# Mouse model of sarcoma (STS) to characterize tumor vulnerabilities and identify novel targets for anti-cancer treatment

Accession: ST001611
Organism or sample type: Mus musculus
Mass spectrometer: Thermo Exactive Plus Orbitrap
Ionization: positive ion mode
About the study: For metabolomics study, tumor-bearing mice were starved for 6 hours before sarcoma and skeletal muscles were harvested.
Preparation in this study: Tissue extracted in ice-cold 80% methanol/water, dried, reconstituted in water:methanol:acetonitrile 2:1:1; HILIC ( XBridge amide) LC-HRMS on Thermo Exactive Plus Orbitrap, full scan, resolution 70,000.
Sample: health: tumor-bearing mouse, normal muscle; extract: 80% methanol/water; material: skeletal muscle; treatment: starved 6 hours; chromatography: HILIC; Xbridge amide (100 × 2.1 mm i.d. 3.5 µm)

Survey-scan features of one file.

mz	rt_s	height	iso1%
134.060	89	1.5e6	9
385.274	95	1.1e6	28
299.259	102	7.5e5	18
295.227	102	7.3e5	18
279.232	103	2.6e6	19
277.217	103	8.7e5	19
421.318	104	3.0e6	24
288.106	104	1.5e6	15
339.290	104	1.0e6	19
337.274	104	1.0e6	24
316.137	104	5.5e5	25
393.286	106	2.1e7	22
376.260	106	1.0e7	22
272.201	106	1.2e6	19
215.158	106	9.5e5	13
149.024	106	6.9e5	8
246.098	106	6.6e5	12
307.217	106	5.7e5	27
404.207	107	1.2e7	25
300.160	107	7.4e6	19
432.238	107	7.1e6	25
206.067	107	2.5e6	8
232.170	107	1.5e6	18
116.053	107	7.9e5	-
119.049	107	6.0e5	9
387.181	108	2.5e7	24
174.128	108	1.9e7	13
331.217	108	1.4e7	25
225.196	108	1.0e7	15
187.127	108	7.7e6	10
105.070	108	2.8e6	8
267.123	108	2.4e6	14
229.137	108	2.2e6	15
178.036	108	1.7e6	6
347.248	108	1.6e6	27
278.248	108	1.5e6	20
296.259	108	1.3e6	23
88.022	108	1.2e6	-
121.065	108	1.2e6	8
306.280	108	1.1e6	19
